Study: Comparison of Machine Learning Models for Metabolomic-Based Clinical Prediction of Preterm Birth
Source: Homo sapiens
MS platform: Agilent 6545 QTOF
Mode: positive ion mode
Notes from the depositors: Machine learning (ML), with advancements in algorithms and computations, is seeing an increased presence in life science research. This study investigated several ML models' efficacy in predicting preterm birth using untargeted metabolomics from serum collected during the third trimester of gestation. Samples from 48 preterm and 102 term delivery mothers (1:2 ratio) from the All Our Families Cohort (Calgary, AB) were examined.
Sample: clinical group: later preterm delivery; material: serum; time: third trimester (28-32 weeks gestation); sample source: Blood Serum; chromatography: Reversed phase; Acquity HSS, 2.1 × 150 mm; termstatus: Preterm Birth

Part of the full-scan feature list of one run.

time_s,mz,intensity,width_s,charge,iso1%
258,922.523,1.7e3,10,1,48
258,552.314,1.2e3,5,-,-
258,169.085,1.2e3,7,-,-
258,267.172,5.7e2,4,-,-
258,349.216,4.7e2,15,-,-
259,224.126,1.2e3,6,-,-
259,574.357,6.0e2,5,-,-
259,372.721,4.7e2,6,-,-
259,397.243,2.2e3,3,1,21
259,254.174,5.8e2,4,-,-
259,432.279,1.0e3,3,1,36
259,313.152,4.5e2,4,-,-
260,275.136,1.5e3,4,-,-
260,456.248,1.3e3,4,1,37
260,125.071,1.2e3,4,-,-
260,198.047,7.1e2,3,-,-
260,212.097,4.5e2,5,-,-
260,196.050,2.4e3,3,-,-
260,214.105,1.1e3,3,-,-
261,176.065,1.8e3,3,-,-
261,386.204,1.4e3,3,1,20
261,420.257,7.4e2,12,-,-
261,450.743,5.5e2,11,-,-
261,447.734,4.9e2,11,-,-
261,165.102,1.1e3,3,-,-
261,207.063,9.4e2,15,-,-
261,863.500,4.7e2,21,-,-
261,497.271,1.9e3,24,1,31
262,400.219,1.4e3,13,-,-
262,781.444,1.3e3,17,-,-
262,263.149,7.5e2,3,-,-
262,441.738,6.9e2,11,2,74
262,765.439,5.8e2,17,-,-
262,139.075,2.3e3,5,-,-
262,247.141,1.6e3,3,-,-
262,825.470,5.0e2,21,-,-
262,114.092,1.7e3,3,-,-
262,419.756,1.3e3,11,-,-
262,620.340,7.0e2,17,-,-
262,876.493,6.2e2,27,1,50
262,583.309,6.2e2,6,-,-
262,96.960,4.4e2,81,-,-
263,303.166,1.1e3,12,-,-
263,265.113,7.8e2,3,-,-
263,217.099,5.1e2,4,-,-
263,438.740,5.0e2,10,-,-
263,303.140,1.9e3,7,-,-
263,248.125,1.9e3,3,-,-
263,243.131,8.2e2,3,-,-
263,430.747,7.0e2,11,-,-
263,179.068,5.0e2,11,-,-
263,246.023,4.4e2,2,-,-
263,166.122,2.8e3,3,1,15
263,764.437,1.8e3,18,-,-
263,862.495,1.5e3,12,-,-
263,427.753,9.0e2,10,-,-
263,816.460,8.6e2,15,1,43
263,446.726,4.6e2,12,-,-
263,333.151,4.5e2,3,-,-
264,161.058,9.5e2,4,-,-
264,721.389,6.1e2,5,-,-
264,779.432,5.2e2,29,-,-
264,174.111,4.8e2,4,-,-
264,173.108,1.5e3,4,-,-
264,293.083,1.1e3,3,-,-
264,478.308,8.7e2,10,-,-
264,235.070,1.1e3,3,-,-
264,584.265,5.4e2,8,-,-
264,441.246,4.6e2,3,-,-
264,428.255,4.4e2,11,-,-
264,177.088,4.4e2,2,-,-
265,150.091,4.9e2,3,-,-
265,90.008,4.6e2,23,-,-
265,377.177,6.9e2,4,-,-
265,231.090,8.6e2,3,-,-
265,361.182,6.9e2,3,-,-
266,169.120,1.4e3,3,-,-
266,252.066,1.1e3,3,-,-
266,183.101,1.0e3,5,-,-
266,506.277,9.5e2,14,-,-
266,230.084,6.1e2,3,-,-
266,380.253,6.1e2,4,-,-
266,69.070,8.5e2,4,-,-
266,486.281,9.4e2,14,-,-
266,109.101,9.1e2,4,-,-
266,663.382,9.0e2,10,-,-
266,475.791,8.5e2,11,-,-
266,497.773,7.7e2,13,-,-
266,512.288,4.9e2,22,-,-
266,300.180,4.4e2,3,-,-
267,746.419,1.1e3,9,1,60
267,989.565,2.3e3,12,1,47
267,171.099,1.1e3,4,-,-
267,506.779,6.4e2,16,-,-
267,242.149,6.2e2,4,-,-
267,253.153,5.4e2,2,-,-
267,649.368,4.6e2,12,-,-
267,475.290,1.5e3,11,-,-
267,528.289,5.7e2,17,-,-
267,343.217,5.0e2,6,-,-
